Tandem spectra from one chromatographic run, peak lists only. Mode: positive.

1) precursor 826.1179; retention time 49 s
# abundant (above 30% of base peak)
188.0698 / 622.0289
# less abundant (10-30%)
623.0322
# low abundance (below 10%)
146.0591 / 189.0727 / 205.0969 / 540.0028 / 624.0338

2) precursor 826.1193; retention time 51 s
# abundant (above 30% of base peak)
188.0701 / 622.0290
# less abundant (10-30%)
623.0327
# low abundance (below 10%)
146.0602 / 189.0736 / 205.0967 / 206.0981 / 540.0027 / 624.0391

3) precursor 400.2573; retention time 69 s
# abundant (above 30% of base peak)
400.2565
# less abundant (10-30%)
156.0999
# low abundance (below 10%)
110.0720 / 128.0701 / 131.0002 / 133.0518 / 167.0256 / 173.1259 / 177.1376 / 233.1054 / 244.1557 / 268.1437 / 301.0970 / 357.2193

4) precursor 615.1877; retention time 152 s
# abundant (above 30% of base peak)
337.1050
# less abundant (10-30%)
301.0721 / 338.1053
# low abundance (below 10%)
155.1116 / 157.1001 / 202.0924 / 204.0831 / 207.0295 / 215.1370 / 239.0974 / 339.1093 / 341.1071 / 478.1928 / 556.6550

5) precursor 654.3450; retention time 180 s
# abundant (above 30% of base peak)
212.1376 / 284.1229 / 415.2181
# less abundant (10-30%)
155.0818 / 240.1309 / 243.1318 / 318.1691 / 416.2226
# low abundance (below 10%)
113.0716 / 187.0702 / 256.1299 / 261.1433 / 285.1238 / 397.2057

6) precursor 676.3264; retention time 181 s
# abundant (above 30% of base peak)
676.3224
# less abundant (10-30%)
563.2446 / 564.2441
# low abundance (below 10%)
156.0787 / 189.0855 / 217.0868 / 235.1215 / 296.1068 / 337.1471 / 423.1801 / 536.2633 / 565.2545 / 633.2881 / 659.3039

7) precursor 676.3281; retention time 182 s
# abundant (above 30% of base peak)
563.2443 / 676.3269
# low abundance (below 10%)
84.0473 / 175.0781 / 200.1425 / 226.1150 / 434.1989 / 520.1975 / 536.2589 / 545.2323 / 564.2440 / 565.2489 / 633.2998 / 659.3134

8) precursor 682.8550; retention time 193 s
# abundant (above 30% of base peak)
120.0807 / 219.1489 / 622.0294
# less abundant (10-30%)
145.0666 / 204.1334 / 220.1541 / 257.1277 / 317.2126 / 361.1622 / 477.9977 / 623.0284 / 682.8566
# low abundance (below 10%)
173.0582 / 448.1839

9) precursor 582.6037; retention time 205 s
# abundant (above 30% of base peak)
159.0901 / 201.1228
# less abundant (10-30%)
120.0813 / 136.0786 / 156.1027 / 175.1185 / 217.1189 / 229.1131 / 316.1603 / 333.1849 / 344.1508
# low abundance (below 10%)
286.1353 / 304.1118 / 305.1216

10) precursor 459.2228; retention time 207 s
# abundant (above 30% of base peak)
185.1066 / 215.1387 / 332.0937
# less abundant (10-30%)
158.0975 / 164.0717 / 197.1291 / 213.0971 / 227.1533 / 243.1318 / 298.1940 / 307.0952 / 323.0912 / 333.0999 / 351.0879

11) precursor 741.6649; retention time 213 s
# abundant (above 30% of base peak)
136.0761 / 185.1651 / 265.1179 / 293.1123
# less abundant (10-30%)
120.0825 / 137.0787 / 213.0856 / 213.1592 / 266.1219 / 342.1304 / 343.1292 / 455.2151
# low abundance (below 10%)
324.1173 / 456.1778

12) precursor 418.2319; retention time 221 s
# abundant (above 30% of base peak)
193.0968 / 294.1565
# less abundant (10-30%)
205.0960 / 233.0950 / 249.1599 / 293.1479 / 295.1608 / 319.1653 / 418.2289
# low abundance (below 10%)
180.1021 / 194.0794 / 206.1086 / 207.1131 / 321.1783

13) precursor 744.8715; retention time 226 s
# abundant (above 30% of base peak)
159.0900 / 162.0902 / 275.1765
# less abundant (10-30%)
136.0769 / 212.0997 / 244.1313 / 276.1805 / 303.1747 / 318.1398 / 322.1571 / 431.2255 / 514.2596 / 534.2463 / 688.3435

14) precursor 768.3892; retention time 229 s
# abundant (above 30% of base peak)
186.1234 / 214.1160 / 229.0941 / 232.1299 / 327.2015
# less abundant (10-30%)
136.0748 / 169.0964 / 187.1269 / 212.0673 / 215.1024 / 228.1346 / 329.1424 / 430.1998 / 657.3262

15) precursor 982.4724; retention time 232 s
# abundant (above 30% of base peak)
227.1022 / 356.1450 / 473.2241 / 797.4044
# less abundant (10-30%)
199.1076 / 229.1181 / 298.1413 / 387.1873 / 474.2247 / 500.2708 / 536.2491 / 694.3261 / 798.4055
# low abundance (below 10%)
215.1396

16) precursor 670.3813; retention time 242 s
# abundant (above 30% of base peak)
233.1658 / 261.1587
# less abundant (10-30%)
120.0800 / 136.0747 / 234.1657 / 249.1586 / 262.1619 / 279.1311 / 374.2410 / 392.2143
# low abundance (below 10%)
134.0800 / 277.1528 / 297.1402 / 329.2228

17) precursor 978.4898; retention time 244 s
# abundant (above 30% of base peak)
805.4188 / 806.4239
# less abundant (10-30%)
212.1043 / 216.0961 / 219.1330 / 692.3319 / 693.3373 / 807.4294
# low abundance (below 10%)
347.1926 / 482.2032 / 777.4211 / 787.4070 / 826.3770 / 978.4915

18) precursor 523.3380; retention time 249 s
# abundant (above 30% of base peak)
147.1138 / 503.3885 / 521.3963
# less abundant (10-30%)
129.1044 / 130.0887 / 133.0600 / 149.1297 / 215.1349 / 247.0870 / 319.2412 / 451.1768 / 452.2758 / 485.3721 / 504.3812

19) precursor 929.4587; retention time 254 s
# abundant (above 30% of base peak)
136.0749 / 233.1649 / 245.1859 / 261.1585 / 292.1286 / 327.1306 / 374.2431 / 618.2527 / 862.4340 / 863.4323 / 864.4221
# less abundant (10-30%)
373.2412 / 375.2480 / 881.4358

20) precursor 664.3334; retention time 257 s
# abundant (above 30% of base peak)
180.1037 / 275.1743 / 291.1689 / 343.1635 / 372.1957 / 373.1964 / 416.1887 / 417.1869 / 425.2509 / 469.2357 / 541.2648 / 622.0275 / 622.3616 / 664.3350

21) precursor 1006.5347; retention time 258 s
# abundant (above 30% of base peak)
327.2014 / 363.1664 / 672.3386 / 689.3650 / 875.4404 / 1006.5309
# less abundant (10-30%)
262.1184 / 301.1554 / 446.2779 / 588.3141 / 671.3503 / 690.3588 / 858.4241 / 988.5132

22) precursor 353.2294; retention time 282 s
# abundant (above 30% of base peak)
353.2282
# less abundant (10-30%)
95.0880 / 247.0855
# low abundance (below 10%)
101.0609 / 143.0847 / 147.1180 / 157.1017 / 159.1258 / 181.1160 / 199.1542 / 201.1635 / 211.0600 / 290.0612 / 300.1993

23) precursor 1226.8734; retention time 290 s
# abundant (above 30% of base peak)
355.2626 / 373.2731
# less abundant (10-30%)
356.2651 / 374.2767 / 391.2826
# low abundance (below 10%)
337.2516 / 343.2619 / 357.2693 / 371.2553 / 375.2792 / 392.2865 / 409.2912 / 817.5818 / 818.5921

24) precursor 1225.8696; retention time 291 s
# abundant (above 30% of base peak)
355.2615 / 373.2735
# less abundant (10-30%)
356.2657 / 374.2752 / 391.2825
# low abundance (below 10%)
138.0555 / 337.2505 / 366.1430 / 371.2611 / 389.2630 / 392.2941 / 678.2824 / 799.5713 / 817.5824

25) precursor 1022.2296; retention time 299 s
# abundant (above 30% of base peak)
355.2627 / 373.2727 / 391.2837
# less abundant (10-30%)
356.2640 / 374.2747 / 392.2871
# low abundance (below 10%)
120.0810 / 129.1045 / 136.0742 / 173.1267 / 337.2522 / 338.2567 / 357.2685 / 817.5812

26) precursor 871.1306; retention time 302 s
# abundant (above 30% of base peak)
216.0976 / 329.1811
# less abundant (10-30%)
399.1840 / 442.2626
# low abundance (below 10%)
110.0718 / 199.0695 / 199.1083 / 199.1808 / 217.1015 / 330.1852 / 414.2679 / 484.2890 / 528.2280 / 797.3498

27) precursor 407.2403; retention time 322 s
# abundant (above 30% of base peak)
407.2378
# less abundant (10-30%)
124.0779 / 147.1166 / 171.0797 / 317.2052
# low abundance (below 10%)
119.0871 / 121.0658 / 129.0896 / 157.0987 / 185.1283 / 227.1768 / 236.1039 / 247.1703 / 355.2667

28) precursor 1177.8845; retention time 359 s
# abundant (above 30% of base peak)
357.2777
# less abundant (10-30%)
358.2810 / 375.2883 / 785.5911
# low abundance (below 10%)
339.2671 / 340.2699 / 359.2847 / 376.2918 / 393.2983 / 767.5803 / 768.5825 / 786.5939 / 787.5978

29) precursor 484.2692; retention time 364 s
# abundant (above 30% of base peak)
197.1193 / 211.1333 / 484.2698
# less abundant (10-30%)
188.0332 / 196.1088 / 198.1194 / 210.1259 / 212.1375
# low abundance (below 10%)
159.0920 / 188.0655 / 205.1566 / 342.1491 / 357.8677 / 469.2507

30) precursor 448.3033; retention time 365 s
# abundant (above 30% of base peak)
335.2171 / 448.3034
# less abundant (10-30%)
317.2109 / 366.2943
# low abundance (below 10%)
121.1034 / 198.8954 / 221.1130 / 296.0364 / 318.2117 / 320.2995 / 334.1997 / 336.2185 / 402.3177 / 430.2843

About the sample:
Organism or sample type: Mus musculus
Acquired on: impact
This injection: health: healthy; material: caecum tissue; extract: methanol-water (1:1); method: C18 RP-UHPLC, Bruker Maxis Impact, positive ESI
Title: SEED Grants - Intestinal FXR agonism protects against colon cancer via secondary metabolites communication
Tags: SEED Grants, Mouse, GNPS, Metabolomics
